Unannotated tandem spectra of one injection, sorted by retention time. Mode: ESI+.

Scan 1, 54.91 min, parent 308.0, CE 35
[201.9 : 0.111 | 208.9 : 0.030 | 243.9 : 0.390 | 245.0 : 0.059 | 266.0 : 0.346 | 279.9 : 0.738 | 290.2 : 0.083 | 307.9 : 1.000]

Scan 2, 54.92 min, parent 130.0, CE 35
[83.8 : 0.252 | 129.9 : 1.000]

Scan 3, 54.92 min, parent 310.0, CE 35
[201.9 : 0.033 | 203.9 : 0.096 | 243.9 : 0.153 | 245.9 : 0.307 | 246.9 : 0.050 | 267.9 : 0.357 | 281.9 : 0.806 | 292.0 : 0.225 | 309.9 : 1.000]

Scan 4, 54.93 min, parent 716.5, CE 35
[575.4 : 1.000]

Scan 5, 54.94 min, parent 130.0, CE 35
[83.8 : 0.256 | 129.8 : 1.000]

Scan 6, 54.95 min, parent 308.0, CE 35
[201.8 : 0.128 | 208.0 : 0.032 | 208.9 : 0.034 | 244.0 : 0.423 | 244.9 : 0.077 | 265.8 : 0.318 | 279.9 : 0.715 | 290.4 : 0.053 | 307.9 : 1.000]

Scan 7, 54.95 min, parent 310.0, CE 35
[203.9 : 0.098 | 244.1 : 0.147 | 246.0 : 0.299 | 247.1 : 0.040 | 267.8 : 0.369 | 282.0 : 0.835 | 292.0 : 0.277 | 310.0 : 1.000]

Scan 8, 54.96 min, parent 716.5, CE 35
[575.4 : 1.000]

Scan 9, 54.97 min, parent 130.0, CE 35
[83.8 : 0.260 | 129.9 : 1.000]

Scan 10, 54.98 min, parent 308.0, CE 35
[201.8 : 0.125 | 208.0 : 0.034 | 209.1 : 0.036 | 244.0 : 0.455 | 245.0 : 0.055 | 265.9 : 0.344 | 279.9 : 0.834 | 280.9 : 0.034 | 290.0 : 0.090 | 307.9 : 1.000]

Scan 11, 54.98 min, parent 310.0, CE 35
[201.8 : 0.041 | 203.8 : 0.080 | 244.0 : 0.144 | 246.0 : 0.303 | 247.1 : 0.034 | 267.9 : 0.352 | 281.9 : 0.848 | 292.0 : 0.245 | 310.0 : 1.000]

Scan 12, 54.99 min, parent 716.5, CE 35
[575.4 : 1.000]

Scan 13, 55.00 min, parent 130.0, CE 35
[83.8 : 0.248 | 129.8 : 1.000]

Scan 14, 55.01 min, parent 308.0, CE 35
[201.9 : 0.124 | 244.0 : 0.394 | 244.9 : 0.067 | 265.9 : 0.334 | 279.9 : 0.866 | 290.1 : 0.075 | 307.9 : 1.000]

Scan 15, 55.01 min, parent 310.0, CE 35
[202.0 : 0.054 | 203.9 : 0.078 | 244.1 : 0.130 | 245.2 : 0.036 | 246.0 : 0.323 | 247.1 : 0.045 | 267.8 : 0.354 | 281.9 : 0.825 | 292.0 : 0.276 | 310.0 : 1.000]

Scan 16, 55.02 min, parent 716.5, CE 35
[575.4 : 1.000]

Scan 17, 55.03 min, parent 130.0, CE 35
[83.8 : 0.229 | 129.8 : 1.000]

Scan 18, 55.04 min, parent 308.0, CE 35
[202.0 : 0.096 | 244.0 : 0.439 | 245.1 : 0.088 | 265.8 : 0.323 | 279.9 : 0.721 | 290.0 : 0.105 | 291.0 : 0.029 | 307.9 : 1.000]

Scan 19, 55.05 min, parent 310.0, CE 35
[203.9 : 0.081 | 243.9 : 0.144 | 246.0 : 0.316 | 247.0 : 0.041 | 267.9 : 0.374 | 282.0 : 0.895 | 292.0 : 0.219 | 309.9 : 1.000]

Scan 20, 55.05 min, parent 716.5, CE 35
[575.4 : 1.000]

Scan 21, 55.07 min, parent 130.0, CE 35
[83.8 : 0.250 | 129.9 : 1.000]

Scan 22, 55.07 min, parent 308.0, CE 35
[201.9 : 0.106 | 208.9 : 0.032 | 243.9 : 0.395 | 245.0 : 0.058 | 265.9 : 0.274 | 279.9 : 0.730 | 290.0 : 0.084 | 307.9 : 1.000]

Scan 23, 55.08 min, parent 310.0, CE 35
[201.9 : 0.042 | 203.9 : 0.067 | 243.9 : 0.142 | 246.0 : 0.252 | 247.0 : 0.045 | 267.9 : 0.392 | 281.9 : 0.806 | 292.0 : 0.223 | 309.9 : 1.000]

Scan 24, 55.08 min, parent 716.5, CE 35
[575.4 : 1.000]

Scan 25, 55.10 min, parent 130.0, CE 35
[83.8 : 0.236 | 129.9 : 1.000]

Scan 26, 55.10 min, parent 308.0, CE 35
[201.8 : 0.118 | 208.0 : 0.030 | 209.0 : 0.036 | 243.9 : 0.464 | 245.0 : 0.060 | 265.9 : 0.339 | 279.9 : 0.712 | 290.1 : 0.085 | 291.1 : 0.030 | 308.0 : 1.000]

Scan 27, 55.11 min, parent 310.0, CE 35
[203.9 : 0.068 | 243.9 : 0.140 | 246.0 : 0.264 | 246.9 : 0.031 | 267.9 : 0.332 | 281.9 : 0.731 | 292.0 : 0.219 | 309.9 : 1.000]

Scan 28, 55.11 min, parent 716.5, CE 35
[575.4 : 1.000]

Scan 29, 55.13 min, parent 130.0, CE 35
[83.8 : 0.246 | 129.9 : 1.000]

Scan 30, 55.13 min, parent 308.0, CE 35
[202.0 : 0.100 | 208.0 : 0.032 | 243.9 : 0.396 | 245.0 : 0.061 | 265.8 : 0.307 | 279.9 : 0.734 | 281.0 : 0.032 | 290.1 : 0.063 | 308.0 : 1.000]

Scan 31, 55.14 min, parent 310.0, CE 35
[201.9 : 0.032 | 203.9 : 0.080 | 244.0 : 0.152 | 246.0 : 0.260 | 247.0 : 0.035 | 267.9 : 0.358 | 281.9 : 0.752 | 292.0 : 0.211 | 309.9 : 1.000]

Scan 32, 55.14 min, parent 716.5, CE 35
[575.4 : 1.000]

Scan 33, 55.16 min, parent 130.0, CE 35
[83.8 : 0.255 | 129.8 : 1.000]

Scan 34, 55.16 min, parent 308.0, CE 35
[201.9 : 0.127 | 207.9 : 0.044 | 209.1 : 0.048 | 244.0 : 0.436 | 245.0 : 0.062 | 265.9 : 0.315 | 279.9 : 0.861 | 290.1 : 0.075 | 307.9 : 1.000]

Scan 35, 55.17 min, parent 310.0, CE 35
[201.9 : 0.044 | 203.9 : 0.066 | 244.0 : 0.122 | 245.2 : 0.037 | 246.0 : 0.282 | 267.8 : 0.355 | 281.9 : 0.850 | 292.0 : 0.275 | 309.9 : 1.000]

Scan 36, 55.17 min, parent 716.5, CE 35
[575.4 : 1.000]

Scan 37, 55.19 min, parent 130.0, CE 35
[83.8 : 0.259 | 129.9 : 1.000]

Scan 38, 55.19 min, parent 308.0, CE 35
[201.9 : 0.118 | 209.0 : 0.037 | 243.9 : 0.395 | 245.1 : 0.078 | 265.9 : 0.379 | 279.9 : 0.746 | 290.1 : 0.100 | 308.0 : 1.000]

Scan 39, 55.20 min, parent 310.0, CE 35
[201.9 : 0.035 | 203.9 : 0.084 | 244.0 : 0.128 | 246.0 : 0.288 | 247.0 : 0.034 | 267.9 : 0.391 | 282.0 : 0.828 | 292.1 : 0.259 | 309.9 : 1.000]

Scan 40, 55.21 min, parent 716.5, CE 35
[575.4 : 1.000]

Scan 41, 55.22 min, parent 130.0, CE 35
[83.8 : 0.256 | 129.9 : 1.000]

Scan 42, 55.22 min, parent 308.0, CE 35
[201.9 : 0.091 | 243.9 : 0.429 | 245.0 : 0.084 | 265.9 : 0.391 | 279.9 : 0.822 | 290.1 : 0.080 | 308.0 : 1.000]

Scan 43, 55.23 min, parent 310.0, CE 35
[201.8 : 0.046 | 203.8 : 0.069 | 244.0 : 0.121 | 246.0 : 0.279 | 247.1 : 0.035 | 267.9 : 0.298 | 281.9 : 0.761 | 292.0 : 0.189 | 309.9 : 1.000]

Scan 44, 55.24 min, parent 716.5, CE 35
[575.4 : 1.000]

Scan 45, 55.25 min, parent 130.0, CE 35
[83.8 : 0.247 | 129.8 : 1.000]

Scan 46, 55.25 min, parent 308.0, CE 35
[201.9 : 0.135 | 209.1 : 0.035 | 243.9 : 0.433 | 245.1 : 0.077 | 265.8 : 0.342 | 279.9 : 0.805 | 280.8 : 0.037 | 290.0 : 0.084 | 308.0 : 1.000]

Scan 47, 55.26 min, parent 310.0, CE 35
[201.9 : 0.042 | 203.9 : 0.078 | 244.0 : 0.145 | 245.9 : 0.308 | 267.9 : 0.331 | 282.0 : 0.857 | 292.0 : 0.242 | 309.9 : 1.000]

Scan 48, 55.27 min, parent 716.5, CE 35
[575.4 : 1.000]

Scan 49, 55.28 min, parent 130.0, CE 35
[83.8 : 0.260 | 129.8 : 1.000]

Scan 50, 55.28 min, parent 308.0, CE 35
[201.9 : 0.116 | 209.0 : 0.036 | 244.0 : 0.427 | 245.0 : 0.061 | 265.9 : 0.354 | 279.9 : 0.817 | 290.1 : 0.121 | 307.9 : 1.000]

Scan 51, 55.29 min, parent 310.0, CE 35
[204.0 : 0.067 | 243.9 : 0.133 | 246.0 : 0.272 | 267.9 : 0.390 | 281.9 : 0.822 | 292.0 : 0.266 | 309.9 : 1.000]

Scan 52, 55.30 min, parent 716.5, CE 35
[575.4 : 1.000]

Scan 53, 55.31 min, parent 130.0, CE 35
[83.8 : 0.253 | 129.8 : 1.000]

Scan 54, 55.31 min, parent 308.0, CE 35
[201.9 : 0.123 | 208.0 : 0.033 | 209.1 : 0.042 | 244.0 : 0.417 | 245.0 : 0.047 | 265.8 : 0.329 | 279.9 : 0.789 | 290.2 : 0.072 | 308.0 : 1.000]

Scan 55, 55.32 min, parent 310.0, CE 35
[203.9 : 0.090 | 243.9 : 0.166 | 245.4 : 0.073 | 246.0 : 0.228 | 247.1 : 0.034 | 267.9 : 0.338 | 281.9 : 0.829 | 292.0 : 0.225 | 309.9 : 1.000]

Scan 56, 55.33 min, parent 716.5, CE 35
[575.4 : 1.000]

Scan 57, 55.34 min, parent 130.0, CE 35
[83.8 : 0.246 | 129.9 : 1.000]

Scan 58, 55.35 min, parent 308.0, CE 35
[201.9 : 0.126 | 208.1 : 0.033 | 209.1 : 0.039 | 244.0 : 0.385 | 245.1 : 0.061 | 265.9 : 0.294 | 279.9 : 0.704 | 281.1 : 0.035 | 290.1 : 0.091 | 308.0 : 1.000]

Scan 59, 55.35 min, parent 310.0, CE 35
[201.9 : 0.042 | 204.0 : 0.074 | 244.0 : 0.137 | 245.2 : 0.038 | 245.9 : 0.305 | 247.0 : 0.045 | 267.9 : 0.339 | 281.9 : 0.728 | 292.0 : 0.224 | 310.0 : 1.000]

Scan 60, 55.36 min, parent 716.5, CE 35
[575.4 : 1.000]

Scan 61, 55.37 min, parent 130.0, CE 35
[83.8 : 0.263 | 129.8 : 1.000]

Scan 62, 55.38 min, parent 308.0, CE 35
[201.9 : 0.116 | 209.0 : 0.032 | 243.9 : 0.408 | 245.0 : 0.062 | 265.9 : 0.312 | 279.9 : 0.749 | 280.9 : 0.034 | 290.0 : 0.082 | 308.0 : 1.000]

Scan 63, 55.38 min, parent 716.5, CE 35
[575.5 : 1.000]

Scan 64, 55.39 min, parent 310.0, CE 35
[201.9 : 0.035 | 203.9 : 0.086 | 243.9 : 0.144 | 245.3 : 0.053 | 246.0 : 0.288 | 247.1 : 0.036 | 267.9 : 0.324 | 281.9 : 0.764 | 292.0 : 0.198 | 309.9 : 1.000]

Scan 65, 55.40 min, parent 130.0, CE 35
[83.9 : 0.250 | 129.9 : 1.000]

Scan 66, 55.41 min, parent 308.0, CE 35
[201.8 : 0.133 | 208.0 : 0.032 | 208.9 : 0.032 | 244.0 : 0.414 | 244.9 : 0.070 | 265.9 : 0.355 | 279.9 : 0.796 | 290.1 : 0.090 | 308.0 : 1.000]

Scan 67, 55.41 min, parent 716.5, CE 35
[575.4 : 1.000]

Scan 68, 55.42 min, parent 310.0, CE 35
[201.9 : 0.049 | 203.9 : 0.092 | 244.0 : 0.136 | 245.2 : 0.041 | 246.0 : 0.275 | 267.8 : 0.347 | 281.9 : 0.805 | 292.0 : 0.224 | 310.0 : 1.000]

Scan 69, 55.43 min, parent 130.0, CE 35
[83.8 : 0.260 | 129.9 : 1.000]

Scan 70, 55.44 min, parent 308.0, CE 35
[201.9 : 0.135 | 207.9 : 0.051 | 209.0 : 0.039 | 244.0 : 0.499 | 245.0 : 0.046 | 265.9 : 0.364 | 279.9 : 0.855 | 281.0 : 0.041 | 290.1 : 0.082 | 307.9 : 1.000]

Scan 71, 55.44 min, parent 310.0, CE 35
[202.0 : 0.043 | 203.9 : 0.062 | 244.0 : 0.156 | 246.0 : 0.283 | 267.9 : 0.372 | 282.0 : 0.831 | 292.0 : 0.250 | 310.0 : 1.000]

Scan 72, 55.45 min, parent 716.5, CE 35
[575.4 : 1.000]

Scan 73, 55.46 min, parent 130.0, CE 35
[83.8 : 0.256 | 129.9 : 1.000]

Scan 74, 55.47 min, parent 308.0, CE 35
[175.0 : 0.040 | 201.9 : 0.135 | 209.1 : 0.039 | 244.0 : 0.444 | 245.1 : 0.058 | 265.9 : 0.350 | 280.0 : 0.734 | 280.9 : 0.030 | 290.0 : 0.103 | 308.0 : 1.000]

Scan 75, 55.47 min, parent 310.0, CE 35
[203.9 : 0.081 | 244.0 : 0.128 | 245.1 : 0.034 | 246.0 : 0.261 | 246.9 : 0.039 | 267.9 : 0.354 | 281.9 : 0.817 | 291.4 : 0.053 | 292.1 : 0.191 | 310.0 : 1.000]

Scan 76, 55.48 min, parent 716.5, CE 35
[575.5 : 1.000]

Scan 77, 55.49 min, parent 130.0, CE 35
[83.8 : 0.245 | 129.8 : 1.000]

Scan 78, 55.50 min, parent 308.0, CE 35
[201.9 : 0.123 | 207.9 : 0.033 | 209.1 : 0.029 | 243.9 : 0.418 | 245.1 : 0.071 | 265.8 : 0.329 | 279.9 : 0.716 | 290.1 : 0.098 | 308.0 : 1.000]

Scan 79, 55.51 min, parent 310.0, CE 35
[201.8 : 0.034 | 203.8 : 0.084 | 243.9 : 0.158 | 246.0 : 0.258 | 247.0 : 0.033 | 267.8 : 0.342 | 281.9 : 0.785 | 292.0 : 0.246 | 309.9 : 1.000]

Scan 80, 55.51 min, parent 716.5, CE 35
[575.4 : 1.000]

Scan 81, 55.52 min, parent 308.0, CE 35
[201.9 : 0.109 | 209.1 : 0.032 | 243.9 : 0.423 | 244.9 : 0.071 | 265.9 : 0.325 | 279.9 : 0.748 | 290.1 : 0.076 | 308.0 : 1.000]

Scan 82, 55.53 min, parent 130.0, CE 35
[83.8 : 0.239 | 129.9 : 1.000]

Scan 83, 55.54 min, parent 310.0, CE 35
[201.9 : 0.042 | 204.0 : 0.089 | 244.0 : 0.159 | 245.3 : 0.059 | 246.0 : 0.264 | 247.0 : 0.036 | 267.9 : 0.371 | 281.9 : 0.843 | 292.0 : 0.232 | 310.0 : 1.000]

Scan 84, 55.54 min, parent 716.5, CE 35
[575.4 : 1.000]

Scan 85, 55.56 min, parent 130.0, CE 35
[83.9 : 0.252 | 129.8 : 1.000]

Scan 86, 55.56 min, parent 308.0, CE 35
[201.9 : 0.141 | 243.9 : 0.413 | 245.0 : 0.050 | 265.9 : 0.405 | 279.9 : 0.764 | 289.9 : 0.088 | 308.0 : 1.000]

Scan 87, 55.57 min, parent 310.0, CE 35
[202.0 : 0.038 | 203.9 : 0.072 | 244.0 : 0.125 | 245.4 : 0.048 | 246.0 : 0.223 | 246.9 : 0.034 | 267.9 : 0.343 | 281.9 : 0.806 | 292.0 : 0.186 | 309.9 : 1.000]

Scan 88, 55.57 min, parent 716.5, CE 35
[575.4 : 1.000]

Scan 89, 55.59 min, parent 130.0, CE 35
[83.8 : 0.256 | 129.8 : 1.000]

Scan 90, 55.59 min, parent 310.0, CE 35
[203.8 : 0.072 | 244.0 : 0.150 | 246.0 : 0.283 | 247.1 : 0.035 | 267.9 : 0.370 | 281.9 : 0.818 | 292.0 : 0.220 | 310.0 : 1.000]

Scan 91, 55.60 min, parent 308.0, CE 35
[201.8 : 0.087 | 208.0 : 0.031 | 209.0 : 0.032 | 243.9 : 0.345 | 245.1 : 0.054 | 265.9 : 0.320 | 279.8 : 0.688 | 290.1 : 0.064 | 307.9 : 1.000]

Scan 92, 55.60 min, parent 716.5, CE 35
[575.4 : 1.000]

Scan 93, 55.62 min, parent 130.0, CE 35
[83.8 : 0.242 | 129.9 : 1.000]

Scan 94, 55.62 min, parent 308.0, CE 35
[201.9 : 0.107 | 243.9 : 0.429 | 245.0 : 0.072 | 265.8 : 0.342 | 279.9 : 0.800 | 290.0 : 0.074 | 307.9 : 1.000]

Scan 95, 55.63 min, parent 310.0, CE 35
[201.9 : 0.045 | 203.9 : 0.072 | 243.9 : 0.133 | 245.9 : 0.281 | 246.9 : 0.038 | 267.8 : 0.308 | 281.9 : 0.852 | 292.0 : 0.226 | 309.9 : 1.000]

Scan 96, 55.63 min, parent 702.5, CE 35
[503.1 : 1.000 | 685.1 : 0.073]

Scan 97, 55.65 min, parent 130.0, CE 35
[83.8 : 0.241 | 129.8 : 1.000]

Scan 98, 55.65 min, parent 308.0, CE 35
[201.9 : 0.130 | 209.0 : 0.043 | 244.0 : 0.419 | 245.1 : 0.049 | 265.8 : 0.375 | 279.9 : 0.785 | 290.1 : 0.085 | 307.9 : 1.000]

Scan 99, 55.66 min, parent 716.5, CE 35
[575.4 : 1.000]

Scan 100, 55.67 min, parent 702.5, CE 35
[503.1 : 1.000 | 685.0 : 0.084]

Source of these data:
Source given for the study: Solanum lycopersicum
Instrument: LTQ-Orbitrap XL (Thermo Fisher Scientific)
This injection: dev stage: stage 4 fruit; isolate: KTP001; organism: Solanum lycopersicum
Data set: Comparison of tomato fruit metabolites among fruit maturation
